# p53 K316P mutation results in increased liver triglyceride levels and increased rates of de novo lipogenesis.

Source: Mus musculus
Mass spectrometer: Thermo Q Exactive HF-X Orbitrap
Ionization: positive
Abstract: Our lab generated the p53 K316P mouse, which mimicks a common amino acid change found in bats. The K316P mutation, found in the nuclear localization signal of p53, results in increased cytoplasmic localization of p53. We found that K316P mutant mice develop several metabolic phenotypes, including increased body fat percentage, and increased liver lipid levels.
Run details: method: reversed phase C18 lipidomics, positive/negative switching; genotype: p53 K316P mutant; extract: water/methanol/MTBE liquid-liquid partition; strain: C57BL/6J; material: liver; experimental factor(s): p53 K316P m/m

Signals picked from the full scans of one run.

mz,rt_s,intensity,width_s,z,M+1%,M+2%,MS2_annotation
1484.069,605,9.4e7,5,1,84,43,
822.601,605,6.8e7,8,1,48,15,C47H85NO8P+
1530.155,605,5.1e7,8,1,101,43,
812.544,606,1.4e8,15,-,-,-,C44H79NO10P+
1556.170,606,6.5e7,6,1,80,45,
1508.069,606,4.3e7,7,1,100,52,
806.569,607,9.5e7,16,1,48,-,
717.590,607,4.2e7,6,-,-,-,C40H81N2O6P [M+H]+
794.606,608,5.7e8,6,1,54,-,PC O-38:5; C46H84NO7P [M+H]+
768.590,608,4.9e8,6,1,50,13,PC O-36:4; C44H82NO7P [M+H]+
629.550,608,3.1e8,5,1,43,11,
766.538,608,3.0e8,8,1,48,-,
625.519,608,1.5e8,8,1,44,-,C41H70O5 [M+H-H2O]+
1553.172,608,4.4e7,4,1,61,41,
1578.178,608,3.8e7,5,1,92,-,
860.616,609,4.3e8,6,1,55,16,
1618.179,611,2.0e8,8,1,100,55,
1603.187,611,6.6e7,5,1,61,32,
1628.202,611,6.1e7,6,1,113,72,
1694.213,611,5.5e7,6,1,112,69,
1600.133,611,4.1e7,6,1,97,-,
834.601,612,1.1e10,9,1,53,16,C48H85NO8P+
1668.195,612,1.3e9,6,1,103,60,
856.583,612,7.2e7,13,1,60,-,
1576.134,612,4.3e7,8,1,94,-,
772.585,613,6.8e8,8,1,50,14,C43H83NO8P+
1606.181,613,1.9e8,6,1,107,58,
1644.195,613,1.5e8,8,1,94,53,
768.553,615,1.1e8,8,1,50,14,
1558.119,616,5.1e7,5,1,105,67,
724.528,617,3.7e8,7,1,46,12,C41H75NO7P+
750.543,617,1.7e8,9,1,45,12,
754.538,617,1.2e8,7,1,52,-,C42H77NO8P+
613.519,617,7.1e7,7,1,46,10,
583.509,617,4.4e7,7,1,42,-,
744.590,618,2.5e8,5,1,48,13,
770.606,618,1.4e8,6,1,49,-,
822.601,618,3.7e7,8,1,45,-,
663.454,620,5.0e8,5,1,47,12,Tris(2;4-di-tert-butylphenyl)phosphate; C42H63O4P [M+H]+
764.574,620,1.2e8,5,1,49,18,
607.391,620,9.3e7,5,1,40,9,
832.583,620,3.9e7,17,1,54,-,C46H84NNaO8P+
828.612,621,1.2e8,6,1,52,14,C46H87NO9P+
854.627,621,6.3e7,5,1,56,-,
337.274,621,3.5e7,6,1,21,-,
837.619,622,4.0e8,8,1,29,6,
798.598,622,1.6e8,23,1,49,17,C45H85NO8P+
818.569,622,6.6e7,6,1,53,-,
734.569,624,2.0e9,6,1,44,11,
792.554,624,9.8e8,6,1,52,14,PE 40:6; C45H78NO8P [M+H]+
651.535,624,4.1e8,6,1,50,13,
1584.101,624,1.1e8,5,1,110,60,
1552.132,624,9.7e7,8,1,106,50,
1468.133,624,8.9e7,5,1,89,35,
1526.116,624,5.1e7,5,1,94,62,
1544.164,625,5.3e8,6,1,92,-,
1494.148,625,3.2e8,8,1,94,45,
1602.148,625,1.5e8,5,1,104,61,
1646.210,625,9.4e7,8,1,95,60,
810.601,626,9.6e9,9,1,52,15,C46H84NO8P [M+H]+
1620.195,626,1.3e9,6,1,103,53,
760.585,627,6.4e9,12,1,47,12,C42H82NO8P [M+H]+
1570.180,627,1.9e9,8,1,97,-,
1520.164,627,8.2e8,8,1,97,47,
813.615,631,5.3e8,12,1,26,6,
1546.177,631,4.7e8,13,1,92,46,
1596.195,631,4.5e8,10,1,95,99,
731.606,631,2.2e8,5,1,50,12,SM 36:1;O2; C41H83N2O6P [M+H]+
617.514,631,5.6e7,5,1,35,-,
634.541,631,4.5e7,5,1,44,-,
337.274,631,4.4e7,5,-,-,-,
599.504,631,3.9e7,5,1,43,-,
848.616,633,4.8e7,6,1,56,-,C49H87NO8P+
1517.202,633,3.5e7,5,-,-,-,
808.584,634,5.9e7,8,1,53,-,
786.601,635,1.5e10,8,1,50,13,C44H85NO8P+
1572.196,635,3.7e9,6,1,100,51,
1554.148,638,5.1e8,6,1,94,47,
794.569,638,8.1e7,9,1,46,16,
768.554,639,3.6e9,6,1,49,13,
1536.102,639,2.2e9,6,1,95,48,
1562.115,639,8.2e7,5,1,95,45,
653.551,639,3.5e7,8,1,52,-,
627.535,640,2.0e9,6,1,45,11,
1486.086,640,9.6e7,6,1,91,-,
718.538,640,6.7e7,6,1,44,13,PE 34:1; C39H76NO8P [M+H]+
577.519,640,6.1e7,8,1,48,-,C37H69O4+
341.305,640,4.0e7,6,1,24,-,
658.541,642,1.2e8,5,1,44,15,C41H68O5 [M+NH4]+
641.514,642,7.5e7,5,1,40,23,
313.274,642,5.6e7,5,1,20,-,C19H37O3+
796.621,642,5.5e7,5,1,45,-,
790.536,642,5.1e7,6,1,42,-,
809.653,642,3.9e7,5,-,-,-,
836.616,643,6.4e8,5,1,54,-,
537.536,643,4.6e7,5,1,34,-,
1598.211,644,3.2e8,6,1,102,53,
1580.164,644,1.5e8,6,1,103,52,
834.600,644,7.7e7,22,1,55,-,C46H86NNaO8P+
1622.211,644,6.3e7,8,1,106,-,
1648.226,644,6.3e7,5,1,99,86,
812.617,645,8.3e9,8,1,52,15,C46H87NO8P+
1624.227,645,7.6e8,5,1,102,54,
776.559,645,9.2e7,6,1,47,-,C45H79NO7P+
744.554,647,1.3e9,6,1,48,12,
603.535,647,9.1e8,6,1,42,10,
1512.102,647,1.6e8,8,1,87,53,
1557.168,647,1.6e8,6,1,50,20,
1636.228,647,6.7e7,6,1,104,57,
794.607,647,5.0e7,6,1,50,-,PC O-38:5; C46H84NO7P [M+H]+
1520.102,647,3.4e7,6,1,90,74,
824.616,648,6.4e8,7,1,53,15,C47H87NO8P+
1488.102,648,3.3e8,6,1,95,45,
752.559,648,1.2e8,8,1,48,-,
748.585,648,1.1e8,6,1,48,11,PC 33:0; C41H82NO8P [M+H]+
718.574,648,6.1e7,7,1,46,-,PC O-32:1; C40H80NO7P [M+H]+
1496.106,648,4.4e7,5,1,109,57,
1586.214,648,3.9e7,8,1,101,-,
774.601,649,4.1e8,7,1,47,13,
733.622,649,4.8e7,5,1,40,-,SM 36:0;O2; C41H85N2O6P [M+H]+
766.536,649,4.1e7,9,1,49,-,
888.648,651,5.0e7,6,1,55,24,C52H91NO8P+
746.606,653,8.8e8,6,1,47,12,
720.590,653,6.3e8,6,1,45,10,
796.622,653,2.4e8,6,1,50,12,
745.622,653,5.8e7,6,-,-,-,
653.551,653,5.4e7,6,1,45,-,
862.632,654,8.1e8,6,1,56,-,C50H88NO8P [M+H]+
794.570,654,1.1e8,6,1,56,-,
800.617,656,1.5e9,6,1,48,13,C45H87NO8P+
838.632,656,7.5e8,6,1,53,15,
822.598,656,5.3e7,6,1,48,-,
1540.131,656,4.5e7,6,1,83,40,
770.569,657,4.3e8,6,1,45,13,
629.550,657,2.7e8,6,1,45,10,
639.496,657,1.9e8,5,1,39,9,
634.541,657,1.6e8,6,1,42,11,
617.514,657,1.4e8,6,1,46,10,
660.556,657,9.4e7,6,1,46,11,
643.530,657,8.9e7,6,1,43,10,
1456.890,657,8.3e7,7,1,76,36,
665.512,657,8.3e7,8,1,46,11,
536.613,657,5.8e7,5,1,42,8,
361.274,657,4.3e7,8,1,26,-,
599.503,657,3.8e7,6,1,36,-,
766.611,657,3.5e7,6,1,50,-,
792.552,657,3.4e7,8,1,46,-,
782.570,658,1.9e8,8,1,49,-,
641.550,658,7.9e7,7,1,43,11,
778.575,658,6.8e7,7,1,50,-,C45H81NO7P+
1522.120,658,3.9e7,7,1,97,46,
752.559,660,4.4e8,5,1,47,12,
549.488,660,1.2e8,7,1,36,7,C35H66O5 [M+H-H2O]+
758.570,660,9.3e7,29,1,46,-,PC 34:2; C42H80NO8P [M+H]+
589.481,660,8.3e7,5,1,36,9,
772.622,661,1.4e8,7,1,46,-,PC O-36:2; C44H86NO7P [M+H]+
311.258,661,8.4e7,7,1,20,-,
856.643,662,5.5e7,7,1,56,17,
702.542,662,4.0e7,7,1,46,16,C39H77NO7P+
615.496,664,3.3e8,8,1,40,10,
864.648,664,2.4e8,8,1,54,17,C50H90NO8P [M+H]+
826.632,664,1.5e8,7,1,53,14,
631.470,664,4.0e7,9,1,34,15,
575.503,665,6.2e8,9,1,40,9,C37H67O4+
610.541,665,3.5e8,6,1,43,10,
641.512,665,1.6e8,7,1,45,-,
820.585,665,5.9e7,6,1,52,-,
838.632,666,1.7e9,6,1,53,16,
337.274,666,4.5e8,6,1,24,-,C21H37O3+
601.519,666,4.0e8,8,1,44,-,
636.556,666,2.9e8,8,1,41,11,
313.274,666,2.8e8,6,1,22,3,
339.289,666,2.0e8,12,1,22,3,C21H39O3+
796.585,666,1.6e8,6,1,48,17,
619.530,666,1.3e8,8,1,41,9,
655.566,666,8.1e7,6,1,46,10,
784.584,666,6.3e7,25,1,58,-,C42H84NNaO8P+
860.614,666,4.8e7,6,1,54,-,
762.601,668,1.7e9,6,1,47,13,
1550.210,668,2.5e8,7,1,90,46,
1626.241,668,1.6e8,7,1,100,-,
1600.225,668,5.4e7,5,1,100,-,
1524.197,668,3.7e7,5,1,74,39,
788.616,669,6.7e9,7,1,49,13,PC 36:1; C44H86NO8P [M+H]+
1576.226,669,5.6e8,5,1,100,50,
826.572,669,4.0e7,8,1,55,19,C44H86KNO8P+
785.654,670,6.4e8,13,1,50,13,SM 40:2;O2; C45H89N2O6P [M+H]+
1602.240,670,1.3e8,9,1,103,48,
811.669,673,9.7e8,8,1,55,15,C47H92N2O6P+
833.651,673,8.8e7,7,1,49,16,C47H91N2O6P [M+Na]+
1599.286,673,6.1e7,8,1,114,54,
759.638,674,7.9e8,5,1,49,12,SM 38:1;O2; C43H87N2O6P [M+H]+
1628.257,674,1.6e8,7,1,105,58,
1573.268,674,7.8e7,9,1,102,51,
781.621,674,6.7e7,8,1,49,11,C43H87N2O6P [M+Na]+
1625.305,674,5.3e7,5,1,109,-,
814.633,675,3.3e9,7,1,52,15,
836.615,675,1.9e8,8,1,51,-,
807.636,675,5.3e7,12,1,49,13,
796.586,678,2.8e8,7,1,51,15,PE 40:4; C45H82NO8P [M+H]+
655.567,678,1.5e8,7,1,47,14,
848.654,678,5.9e7,7,1,50,-,
746.570,679,1.3e8,8,1,46,12,
605.551,679,1.2e8,8,1,41,10,
804.636,679,3.7e7,12,1,49,13,
678.568,682,4.4e7,15,1,44,13,C41H72O6 [M+NH4]+
840.648,683,4.1e8,7,1,54,15,
691.528,683,8.8e7,7,1,48,-,
778.618,683,5.7e7,7,1,51,-,
686.572,683,5.1e7,7,1,51,28,
862.630,683,4.5e7,7,1,55,-,
669.546,683,3.5e7,7,1,52,-,
804.591,685,5.1e7,5,1,53,-,C47H83NO7P+
866.664,685,4.6e7,12,1,53,17,
565.567,686,1.7e8,7,1,40,8,
772.586,686,8.1e7,7,1,49,14,
631.567,686,6.0e7,7,1,46,11,C41H75O4+
831.696,686,4.7e7,7,1,56,13,
776.617,686,4.0e7,7,1,48,-,C43H87NO8P+
799.670,687,3.9e8,9,1,53,14,SM 41:2;O2; C46H91N2O6P [M+H]+
704.583,687,1.3e8,5,1,51,13,
802.633,687,1.3e8,7,1,50,-,PC 37:1; C45H88NO8P [M+H]+
780.591,687,1.1e8,7,1,48,-,
709.539,687,5.9e7,7,1,47,12,
652.552,687,4.5e7,7,1,46,13,
599.504,687,3.7e7,7,1,41,-,
821.652,689,7.7e7,8,-,-,-,
805.680,689,5.1e7,7,1,48,14,
824.654,691,8.4e7,5,1,52,16,
1484.923,691,5.2e7,7,1,87,39,
890.665,691,4.8e7,5,1,53,-,C52H93NO8P+
773.655,693,5.4e8,5,1,48,12,SM 39:1;O2; C44H89N2O6P [M+H]+
748.622,693,1.6e8,5,1,47,12,PC O-34:0; C42H86NO7P [M+H]+
795.637,693,1.1e8,7,1,45,13,C44H89N2O6P [M+Na]+
746.609,694,6.4e7,7,1,55,-,
683.501,696,4.9e7,7,1,44,-,
564.645,696,4.8e7,7,1,42,9,
667.528,697,3.6e8,7,1,45,-,
662.573,697,2.3e8,5,1,44,-,
645.546,697,1.9e8,4,1,44,11,C41H72O5 [M+H]+
341.305,697,1.4e8,7,1,23,3,C21H41O3+
780.591,697,9.2e7,7,1,50,-,C45H83NO7P+
627.535,697,5.5e7,7,1,42,-,
361.274,697,3.7e7,7,1,25,-,
551.504,698,4.7e7,11,1,38,8,
577.520,700,9.6e8,7,1,41,9,
339.290,700,9.3e8,7,1,23,2,
617.512,700,6.8e8,7,1,41,8,
603.535,700,6.4e8,7,1,43,10,
643.528,700,4.9e8,8,1,43,-,
313.274,700,3.4e8,7,1,21,2,C19H37O3+
612.557,700,3.4e8,7,1,43,10,DG 34:1; C37H70O5 [M+NH4]+
638.572,700,3.1e8,5,1,45,11,DG 36:2; C39H72O5 [M+NH4]+
892.680,700,5.9e7,5,1,56,17,
633.486,700,5.5e7,7,1,40,12,
1212.036,700,4.6e7,7,1,87,33,
659.502,700,4.6e7,8,1,39,14,
621.546,700,4.3e7,7,1,44,9,DG 36:2; C39H72O5 [M+H]+
1238.051,700,3.9e7,7,1,86,37,
669.543,702,8.6e7,5,1,44,-,
629.551,702,6.1e7,7,1,49,-,
664.588,702,4.3e7,5,1,45,12,
816.648,704,4.9e8,7,1,52,14,PC 38:1; C46H90NO8P [M+H]+
790.632,704,2.3e8,7,1,51,15,
866.663,704,1.6e8,5,1,55,-,
838.630,704,5.5e7,7,1,50,-,C46H90NNaO8P+
337.274,704,4.7e7,7,1,22,-,C21H37O3+
835.666,705,4.1e8,7,1,52,16,C47H93N2NaO6P+
1630.329,705,4.9e7,11,1,49,-,
813.685,706,6.2e9,7,1,52,15,
1626.363,706,7.2e8,5,1,107,57,
1648.345,706,7.5e7,5,1,112,63,
851.640,706,7.0e7,7,1,49,18,C47H93KN2O6P+
795.673,706,4.5e7,5,1,53,13,
1600.348,709,4.6e8,7,1,107,57,
1622.332,709,3.9e7,7,1,114,70,
787.669,710,6.4e9,7,1,51,14,
1574.332,710,1.0e9,7,1,100,53,
842.663,710,1.3e8,8,1,52,16,PC 40:2; C48H92NO8P [M+H]+
769.659,710,5.5e7,7,1,50,13,
1596.315,712,7.6e7,7,1,99,54,
628.603,712,4.0e7,9,1,45,-,Cer 42:3;O2; C42H79NO3 [M+H-H2O]+
825.624,713,5.3e7,8,1,48,17,
809.651,714,3.5e8,8,1,47,12,
602.588,714,8.3e7,7,1,42,-,
654.567,714,4.8e7,12,1,47,-,C39H72O6 [M+NH4]+
792.672,716,1.7e8,5,1,56,17,
832.664,716,1.5e8,5,1,55,15,
630.619,716,7.1e7,5,1,46,10,
642.580,716,3.7e7,5,1,49,10,
732.614,717,4.4e7,7,1,48,15,
680.583,718,5.6e8,5,1,47,11,
706.599,718,3.1e8,7,1,48,13,C43H76O6 [M+NH4]+
575.504,718,2.3e8,5,1,40,-,
685.538,718,1.8e8,5,1,44,10,
407.316,718,1.8e8,5,1,27,-,
601.520,718,1.1e8,7,1,41,-,
711.554,718,9.6e7,7,1,48,11,
383.316,718,8.9e7,5,1,25,4,
701.512,718,5.3e7,5,1,44,16,
409.332,718,4.2e7,8,1,29,-,
766.656,720,4.4e8,5,1,50,14,C46H89NO8 [M+H-H2O]+
806.649,720,3.7e8,5,1,49,14,
604.603,720,1.6e8,5,1,42,10,Cer 40:1;O2; C40H79NO3 [M+H-H2O]+
784.667,720,1.4e8,5,1,50,14,HexCer 40:1;O2; C46H89NO8 [M+H]+
816.703,720,8.8e7,7,1,25,5,
264.269,720,4.2e7,8,1,22,-,
822.623,720,3.6e7,5,1,39,-,
269.227,722,9.0e7,8,1,22,3,
833.711,724,1.1e8,6,1,55,15,
790.688,724,9.5e7,6,1,26,-,
827.701,724,5.3e7,8,1,52,16,
727.566,725,1.3e8,7,1,59,19,
749.549,725,6.5e7,7,1,54,14,
593.599,725,5.5e7,5,1,41,10,
616.604,725,4.4e7,11,1,47,-,C41H78NO2+
801.685,728,2.5e9,7,1,51,14,
823.667,728,4.1e8,7,1,52,15,
1602.364,728,1.0e8,5,1,106,58,
839.641,728,5.5e7,7,1,52,22,
764.594,728,3.5e7,7,1,42,10,
590.588,730,4.6e7,5,1,46,-,C39H76NO2+
592.676,732,1.1e8,5,1,45,10,
631.565,732,4.4e7,7,1,48,11,
647.459,732,3.7e7,7,1,50,12,
671.559,733,6.3e7,7,1,45,11,
645.544,734,9.3e7,7,1,42,10,
605.551,734,7.5e7,8,1,42,9,
339.290,734,3.6e7,7,1,23,-,C21H39O3+
341.305,734,3.5e7,5,1,22,-,
820.665,736,1.0e8,7,1,52,15,
780.672,736,9.5e7,7,1,53,15,C47H91NO8 [M+H-H2O]+
894.694,736,6.7e7,7,1,61,21,C52H96NO8P [M+H]+
844.680,736,5.1e7,10,1,50,17,C48H94NO8P [M+H]+
618.619,736,3.6e7,7,1,48,-,Cer 41:1;O2; C41H81NO3 [M+H-H2O]+
818.664,737,3.6e7,7,1,51,-,PC 38:0; C46H92NO8P [M+H]+
670.611,740,1.2e8,7,1,47,-,
870.695,741,8.4e7,7,1,58,18,
815.700,743,6.2e9,7,1,53,15,
1630.394,743,5.6e8,5,1,107,58,
837.682,743,4.6e8,8,1,53,15,
630.619,743,4.2e8,9,1,48,-,Cer 42:2;O2; C42H81NO3 [M+H-H2O]+
853.656,743,6.9e7,7,1,49,20,
1652.377,743,6.7e7,5,1,113,61,
648.629,743,6.2e7,9,1,46,-,Cer 42:2;O2; C42H81NO3 [M+H]+
797.690,743,4.4e7,7,-,-,-,
612.608,743,4.1e7,8,1,48,-,
778.609,743,3.9e7,8,1,46,12,
814.672,745,3.4e8,5,-,-,-,
734.629,745,6.6e7,8,1,54,16,TG 42:3; C45H80O6 [M+NH4]+
797.644,745,3.8e7,5,1,67,21,
435.347,745,3.7e7,5,1,33,-,
604.603,747,9.9e8,5,1,45,10,Cer 40:1;O2; C40H79NO3 [M+H-H2O]+
682.599,747,3.8e8,7,1,45,11,
708.614,747,2.3e8,12,1,49,13,TG 40:2; C43H78O6 [M+NH4]+
644.596,747,2.1e8,7,1,43,11,
577.520,747,1.7e8,7,1,40,9,
264.269,747,1.7e8,7,1,18,2,
409.332,747,1.4e8,7,1,28,-,
622.614,747,1.3e8,5,1,46,10,Cer 40:1;O2; C40H79NO3 [M+H]+
383.316,747,1.1e8,7,1,24,4,
586.593,747,1.0e8,5,1,46,10,
1266.203,747,4.6e7,4,1,92,41,
656.583,748,1.1e8,7,1,43,11,
687.554,748,9.6e7,5,1,47,11,
551.504,748,5.9e7,7,1,39,9,C35H67O4+
794.688,751,3.0e8,5,1,53,15,C48H93NO8 [M+H-H2O]+
834.681,751,2.2e8,5,1,55,16,
632.634,751,1.2e8,7,1,45,10,C42H82NO2+
812.699,751,9.7e7,5,1,55,-,HexCer 42:1;O2; C48H93NO8 [M+H]+
713.570,752,8.5e7,9,1,46,11,
603.536,752,7.0e7,11,1,43,-,C39H71O4+
269.227,755,2.1e9,7,1,22,2,
213.164,755,8.7e7,7,1,15,-,
201.164,755,3.9e7,7,1,16,-,
829.717,759,1.2e8,7,1,54,15,
895.737,760,3.6e7,8,1,62,-,
618.619,762,1.9e8,5,1,46,10,
658.612,762,1.3e8,7,1,42,9,
846.696,766,3.6e7,5,1,55,25,C48H96NO8P [M+H]+
710.630,771,1.5e8,12,1,49,12,TG 40:1; C43H80O6 [M+NH4]+
736.646,771,1.0e8,10,1,54,14,
577.520,771,8.9e7,7,1,41,-,
437.363,771,6.2e7,5,1,29,-,
715.586,771,5.8e7,5,1,52,12,
411.347,771,5.0e7,12,1,29,4,C25H48O5 [M+H-H2O]+
741.601,771,4.2e7,10,1,48,14,
762.661,771,3.4e7,11,1,53,17,TG 44:3; C47H84O6 [M+NH4]+
795.629,773,8.4e8,7,1,62,19,
817.611,773,2.3e8,7,1,60,18,
812.656,773,2.3e8,7,1,61,18,
843.733,773,5.5e7,5,1,52,16,SM 44:1;O2; C49H99N2O6P [M+H]+
833.585,773,4.3e7,7,1,64,-,
788.677,774,4.2e7,8,1,56,15,TG 46:4; C49H86O6 [M+NH4]+
632.635,775,1.0e9,7,1,47,11,
650.646,775,1.4e8,7,1,45,11,Cer 42:1;O2; C42H83NO3 [M+H]+
614.625,775,1.1e8,7,1,46,10,
264.269,775,1.1e8,7,1,21,-,
672.628,777,2.2e8,7,1,47,11,
1322.267,777,4.8e7,5,1,92,47,
